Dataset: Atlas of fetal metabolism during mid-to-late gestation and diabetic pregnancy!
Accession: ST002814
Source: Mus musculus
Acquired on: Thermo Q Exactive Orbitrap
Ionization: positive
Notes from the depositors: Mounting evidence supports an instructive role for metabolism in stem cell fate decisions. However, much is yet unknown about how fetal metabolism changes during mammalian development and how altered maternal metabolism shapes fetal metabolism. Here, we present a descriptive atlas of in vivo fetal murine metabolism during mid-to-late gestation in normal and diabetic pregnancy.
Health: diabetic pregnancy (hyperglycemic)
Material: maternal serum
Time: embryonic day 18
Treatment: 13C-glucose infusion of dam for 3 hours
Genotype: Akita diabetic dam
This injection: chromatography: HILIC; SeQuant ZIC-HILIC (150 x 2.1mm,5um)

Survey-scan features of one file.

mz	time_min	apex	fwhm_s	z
234.839	16.98	3.3e4	20	-
482.750	16.98	2.5e4	17	-
462.766	16.98	2.5e4	17	-
400.766	16.98	2.2e4	17	-
176.848	17.03	3.4e4	23	-
94.954	17.03	3.3e4	20	-
896.652	17.03	3.1e4	27	-
94.919	17.03	3.1e4	27	-
272.032	17.03	2.8e4	40	-
89.069	17.03	2.2e4	27	-
750.669	17.03	1.9e4	30	-
704.724	17.03	1.4e4	23	-
160.846	17.09	8.1e4	40	-
288.006	17.09	4.2e4	51	-
277.094	17.09	3.8e4	65	-
176.868	17.09	1.3e4	17	-
243.980	17.15	4.2e4	54	-
156.945	17.15	3.1e4	237	-
198.922	17.20	3.0e4	51	-
163.053	17.20	7.9e3	189	-
257.149	17.26	8.0e3	31	-
172.919	17.31	1.2e4	41	-
157.979	17.31	8.4e3	31	-
146.980	17.37	9.2e3	118	-
798.695	17.37	6.9e3	18	-
290.003	17.37	6.5e3	18	-
160.908	17.42	9.2e3	18	-
146.165	17.48	4.4e3	64	-
688.751	17.60	5.5e3	39	-
238.179	17.60	5.0e3	222	-
212.136	17.66	5.7e3	14	-
677.762	17.66	5.5e3	29	-
212.059	17.72	2.1e4	48	-
730.741	17.72	7.1e3	47	-
640.748	17.72	6.4e3	40	-
604.770	17.72	6.4e3	50	-
740.703	17.72	5.6e3	46	-
619.797	17.72	5.3e3	25	-
886.686	17.72	4.9e3	14	-
682.765	17.72	4.6e3	25	-
848.731	17.78	8.9e3	50	-
627.784	17.78	5.5e3	43	-
336.870	17.78	5.2e3	104	-
664.792	17.84	2.1e4	54	-
478.792	17.84	1.6e4	65	-
748.774	17.84	1.2e4	72	-
726.792	17.84	1.0e4	57	-
410.826	17.84	9.0e3	57	-
540.792	17.84	8.0e3	79	-
832.756	17.84	7.8e3	97	-
630.787	17.84	7.3e3	68	-
314.888	17.84	7.3e3	133	-
786.731	17.84	6.9e3	39	-
724.730	17.84	6.9e3	43	-
932.713	17.84	6.6e3	43	-
476.797	17.84	6.6e3	64	-
714.769	17.84	6.4e3	21	-
948.685	17.84	6.1e3	36	-
292.881	17.84	5.4e3	90	-
582.809	17.84	4.9e3	28	-
672.779	17.84	4.8e3	25	-
916.739	17.84	4.8e3	39	-
212.111	17.84	4.7e3	61	-
138.055	17.84	4.2e3	18	-
134.081	17.84	4.2e3	25	-
186.123	17.84	4.1e3	21	-
212.174	17.90	2.1e4	40	-
686.774	17.90	1.1e4	61	-
602.792	17.90	9.8e3	82	-
394.853	17.90	8.0e3	118	-
624.774	17.90	6.2e3	65	-
661.787	17.90	6.1e3	21	-
192.964	17.90	5.9e3	68	-
201.112	17.90	4.5e3	40	-
334.873	17.96	7.7e4	140	-
542.855	17.96	3.7e4	136	-
418.855	17.96	2.2e4	136	-
212.011	17.96	1.9e4	46	-
502.837	17.96	1.6e4	126	-
144.933	17.96	6.8e3	108	-
304.862	17.96	6.8e3	75	-
708.756	17.96	5.5e3	50	-
374.826	17.96	4.8e3	36	-
480.855	18.02	1.7e4	129	-
396.847	18.02	1.7e4	136	-
212.130	18.02	1.5e4	29	-
626.837	18.02	1.0e4	129	-
770.758	18.02	4.3e3	32	-
344.854	18.08	9.7e3	79	-
586.818	18.08	8.6e3	126	-
152.070	18.08	3.8e3	36	-
111.081	18.08	3.8e3	40	-
212.052	18.14	7.4e3	54	-
516.842	18.14	6.6e3	79	-
186.106	18.14	4.2e3	36	-
144.922	18.20	4.1e3	25	-
302.901	18.26	5.4e3	93	-
404.821	18.26	4.7e3	43	-
212.127	18.32	2.6e4	47	-
266.906	18.32	1.4e4	168	-
144.946	18.32	8.3e3	165	-
196.877	18.32	5.8e3	64	-
388.847	18.32	4.8e3	122	-
315.148	18.32	4.3e3	22	-
198.148	18.32	4.1e3	39	-
222.917	18.38	3.0e4	158	-
144.974	18.38	8.5e3	36	-
212.177	18.44	2.5e4	43	-
372.870	18.44	7.0e3	119	-
212.073	18.44	5.8e3	32	-
189.148	18.44	4.1e3	57	-
710.819	18.50	7.3e3	119	-
288.888	18.50	5.4e3	93	-
212.058	18.56	2.0e4	33	-
175.118	18.56	1.4e4	318	-
196.937	18.56	1.1e4	168	-
460.821	18.56	6.4e3	182	-
134.081	18.56	5.2e3	29	-
356.888	18.56	4.8e3	21	-
312.024	18.56	4.5e3	32	-
172.169	18.56	4.1e3	86	-
456.852	18.62	4.2e3	54	-
322.876	18.68	7.6e3	140	-
141.127	18.68	3.7e3	61	-
212.130	18.74	2.6e4	29	-
500.868	18.74	2.3e4	143	-
252.927	18.74	1.6e4	119	-
440.837	18.74	1.4e4	122	-
328.880	18.74	1.3e4	133	-
648.819	18.74	1.3e4	126	-
242.877	18.74	9.3e3	154	-
202.885	18.74	7.3e3	140	-
384.878	18.74	7.0e3	111	-
282.870	18.74	6.1e3	105	-
253.179	18.74	5.7e3	308	-
564.837	18.80	1.9e4	126	-
288.195	18.80	4.6e3	21	-
213.094	18.86	1.3e4	113	-
732.801	18.86	8.3e3	115	-
128.992	18.86	5.6e3	97	-
168.096	18.86	4.7e3	82	-
546.801	18.86	4.1e3	25	-
212.011	18.92	2.1e4	40	-
286.927	18.92	6.2e3	101	-
306.901	18.98	8.8e3	104	-
442.899	18.98	8.4e3	101	-
212.115	18.98	5.8e3	39	-
816.782	18.98	4.8e3	54	-
184.961	19.03	1.8e4	143	-
296.917	19.10	1.1e5	115	-
274.909	19.10	7.7e4	101	-
318.899	19.10	7.4e4	115	-
380.899	19.10	5.0e4	115	-
206.943	19.10	4.3e4	122	-
526.881	19.10	2.7e4	97	-
250.932	19.10	2.7e4	118	-
212.058	19.10	2.4e4	54	-
486.863	19.10	1.4e4	82	-
284.919	19.10	1.2e4	115	-
446.845	19.10	9.9e3	76	-
632.845	19.10	8.0e3	79	-
670.800	19.10	7.9e3	115	-
450.849	19.10	7.9e3	104	-
266.896	19.10	6.8e3	76	-
524.819	19.10	6.7e3	122	-
129.957	19.10	6.3e3	133	-
596.832	19.10	6.0e3	64	-
147.101	19.10	4.5e3	18	-
225.966	19.10	4.2e3	43	-
234.917	19.16	1.9e5	115	1
140.971	19.16	7.1e4	150	-
164.930	19.16	3.1e4	278	-
402.881	19.16	2.3e4	93	-
548.863	19.16	1.2e4	86	-
226.904	19.16	1.1e4	108	-
462.819	19.16	1.0e4	129	-
212.081	19.16	9.4e3	118	-
356.897	19.16	8.7e3	79	-
610.863	19.16	8.4e3	83	-
694.845	19.16	6.1e3	57	-
424.022	19.16	5.4e3	100	-
240.930	19.16	5.0e3	82	-
716.827	19.16	4.9e3	47	-
128.969	19.22	5.9e3	79	-
512.850	19.22	5.1e3	65	-
224.128	19.22	4.8e3	301	-
168.068	19.22	4.5e3	43	-
168.969	19.22	4.4e3	36	-
130.958	19.22	4.3e3	57	-
274.935	19.28	4.4e4	130	-
484.894	19.28	3.9e4	108	-
340.881	19.28	2.9e4	101	-
228.950	19.28	2.2e4	136	-
464.881	19.28	1.3e4	93	-
380.873	19.28	1.1e4	94	-
570.845	19.28	7.2e3	68	-
128.937	19.28	5.7e3	111	-
358.917	19.33	3.5e4	122	-
312.905	19.33	1.4e4	104	-
612.808	19.33	5.3e3	97	-
506.845	19.33	4.7e3	64	-
180.963	19.40	2.9e4	118	-
424.863	19.40	1.2e4	82	-
128.914	19.40	5.6e3	86	-
118.050	19.40	5.0e3	226	-
212.935	19.46	1.5e4	126	-
328.909	19.46	1.2e4	122	-
306.927	19.46	1.0e4	265	-
212.136	19.46	8.5e3	136	-
402.014	19.46	7.9e3	108	-
490.868	19.46	6.1e3	100	-
350.891	19.46	5.3e3	72	-
117.139	19.46	5.2e3	140	-
235.117	19.46	5.0e3	263	-
202.107	19.46	4.5e3	90	-
159.101	19.46	4.4e3	47	-
168.887	19.46	4.2e3	47	-
315.148	19.46	3.9e3	36	-
212.127	19.51	3.1e4	68	-
406.886	19.51	1.6e4	247	-
186.911	19.51	1.3e4	118	-
528.826	19.51	8.6e3	108	-
159.995	19.51	8.2e3	254	-
366.866	19.51	7.7e3	136	-
462.855	19.51	7.0e3	233	-
466.823	19.51	6.6e3	118	-
266.921	19.51	6.2e3	93	-
204.922	19.51	5.9e3	111	-
118.100	19.51	5.3e3	164	-
294.922	19.51	5.0e3	65	-
550.807	19.51	4.9e3	65	-
566.783	19.51	4.7e3	61	-
412.891	19.51	4.7e3	51	-
139.075	19.51	4.5e3	61	-
244.117	19.51	4.2e3	47	-
362.896	19.58	1.8e4	254	-
362.022	19.58	1.1e4	115	-
300.909	19.58	7.3e3	122	-
152.972	19.58	4.3e3	36	-
141.127	19.58	4.0e3	40	-
212.179	19.63	2.4e4	36	-
288.888	19.63	3.8e3	25	-
382.841	19.70	5.9e3	140	-
400.853	19.76	5.6e3	125	-
439.996	19.76	3.7e3	22	-
262.937	19.81	1.3e4	251	-
212.080	19.81	8.9e3	43	-
220.896	19.81	8.6e3	172	-
524.855	19.81	7.5e3	209	-
150.026	19.81	4.2e3	107	-
300.894	19.88	9.4e3	150	-
344.882	19.88	7.4e3	150	-
172.169	19.88	4.3e3	148	-
218.948	19.93	3.3e4	258	-
218.042	19.93	1.3e4	208	-
544.801	19.93	8.6e3	132	-
212.076	19.93	7.9e3	147	-
266.914	19.93	4.8e3	82	-
180.903	20.05	2.1e4	168	-
213.094	20.05	1.4e4	40	-
478.829	20.05	6.2e3	64	-
377.995	20.05	5.5e3	132	-
378.871	20.11	2.0e4	124	-
356.014	20.11	6.7e3	168	-
196.877	20.11	6.0e3	57	-
312.024	20.11	5.6e3	111	-
316.868	20.17	4.5e3	28	-
422.862	20.23	1.7e4	221	-
540.829	20.23	6.0e3	100	-
182.948	20.23	4.6e3	57	-
196.117	20.23	4.1e3	54	-
316.883	20.23	4.0e3	36	-
212.011	20.29	3.3e4	60	-
438.837	20.29	2.0e4	144	-
142.026	20.29	2.0e4	197	-
234.922	20.29	1.2e4	86	-
278.911	20.29	8.0e3	157	-
212.130	20.35	3.2e4	50	-
211.956	20.35	1.2e4	92	-
212.052	20.35	1.1e4	99	-
394.845	20.35	9.3e3	71	-
522.821	20.35	6.1e3	117	-
219.026	20.35	5.9e3	172	-
312.899	20.41	1.7e4	82	-
356.888	20.41	1.6e4	96	-
158.922	20.41	1.4e4	114	-
454.812	20.41	8.4e3	75	-
235.956	20.41	7.5e3	106	-
322.901	20.41	7.0e3	182	-
271.142	20.41	5.4e3	43	-
141.065	20.41	4.8e3	68	-
157.979	20.41	4.8e3	50	-
416.854	20.41	4.1e3	39	-
155.081	20.41	3.7e3	39	-
289.933	20.47	2.2e4	81	-
316.896	20.47	5.0e3	39	-
212.071	20.47	4.8e3	43	-
538.795	20.47	4.6e3	50	-
212.940	20.53	6.7e3	82	-
390.876	20.59	1.9e4	89	-
290.917	20.59	1.1e4	82	-
210.071	20.77	4.0e3	46	-
212.015	20.82	2.3e4	21	-
434.865	20.82	1.8e4	102	-
367.910	20.82	1.5e4	81	-
240.047	20.82	1.0e4	204	-
394.873	20.82	7.4e3	81	-
212.138	20.82	6.4e3	64	-
391.910	20.82	5.8e3	57	-
176.128	20.82	4.1e3	89	-
189.148	20.82	3.8e3	64	-
212.175	20.88	3.6e4	75	-
468.853	20.88	7.2e3	126	-
554.811	20.88	7.1e3	140	-
552.834	20.88	6.1e3	137	-
313.933	20.94	6.0e3	137	-
171.088	20.94	5.0e3	18	-
187.132	20.94	4.8e3	64	-
137.025	20.94	3.9e3	53	-
334.960	21.07	6.7e3	118	-
215.102	21.07	5.8e3	179	-
177.085	21.07	4.7e3	81	-
187.107	21.07	4.3e3	53	-
240.170	21.07	4.2e3	42	-
279.092	21.07	4.2e3	114	-
198.112	21.07	3.7e3	39	-
188.175	21.12	1.2e5	119	1
219.982	21.12	4.7e4	210	-
340.914	21.12	2.8e4	210	-
232.164	21.12	1.2e4	112	-
223.979	21.12	7.2e3	136	-
221.073	21.12	4.0e3	49	-
297.925	21.12	3.9e3	70	-
206.102	21.12	3.8e3	21	-
296.925	21.18	3.9e4	200	-
162.070	21.18	1.7e4	348	-
260.942	21.18	8.4e3	125	-
235.977	21.18	7.8e3	143	-
145.049	21.18	6.3e3	269	-
196.117	21.18	4.3e3	52	-
152.070	21.18	4.2e3	81	-
355.908	21.18	3.9e3	50	-
120.023	21.24	2.0e4	304	-
119.085	21.24	4.1e3	17	-
212.063	21.29	3.6e4	17	-
176.961	21.29	4.9e3	101	-
198.000	21.35	5.1e4	187	-
133.097	21.35	6.4e3	143	-
197.153	21.35	3.4e3	28	-
373.944	21.41	2.4e4	158	-
163.029	21.41	2.2e4	311	-
278.927	21.41	8.0e3	197	-
171.172	21.41	5.8e3	77	-
160.060	21.41	5.8e3	176	-
315.078	21.41	4.9e3	87	-
178.956	21.41	4.8e3	101	-
322.909	21.41	4.6e3	28	-
254.063	21.41	4.6e3	108	-
212.081	21.47	1.4e4	102	-
390.011	21.47	4.5e3	93	-
212.128	21.53	4.6e4	95	-
110.060	21.53	3.9e3	109	-
250.993	21.59	7.7e4	136	-
212.090	21.59	7.4e4	24	-
178.968	21.59	2.1e4	161	-
196.966	21.59	2.0e4	182	-
348.977	21.59	7.8e3	125	-
347.965	21.59	6.2e3	111	-
186.123	21.59	5.7e3	199	-
198.016	21.59	5.6e3	115	-
252.990	21.59	5.5e3	101	-
101.071	21.59	4.4e3	95	-
188.164	21.59	4.2e3	45	-
198.112	21.59	3.9e3	45	-
416.921	21.59	3.6e3	35	-
216.047	21.64	2.0e4	147	-
331.943	21.64	6.9e3	115	-
191.110	21.64	5.8e3	269	-
186.106	21.64	5.7e3	208	-
116.107	21.64	5.2e3	245	-
199.013	21.64	4.7e3	101	-
252.977	21.64	4.5e3	93	-
212.177	21.70	4.3e4	73	-
144.043	21.70	6.4e3	290	-
242.157	21.70	6.4e3	283	-
460.860	21.70	5.1e3	105	-
236.997	21.70	4.7e3	123	-
137.025	21.70	4.0e3	58	-
197.016	21.76	1.3e5	157	-
374.902	21.76	4.8e4	166	-
297.959	21.76	4.6e4	187	-
233.967	21.76	3.4e4	145	-
156.002	21.76	1.9e4	140	-
222.945	21.76	1.3e4	175	-
180.002	21.76	1.2e4	136	-
308.998	21.76	7.0e3	122	-
137.081	21.76	6.1e3	290	-
271.089	21.76	5.4e3	111	-
463.144	21.76	4.9e3	58	-
476.850	21.76	4.6e3	101	-
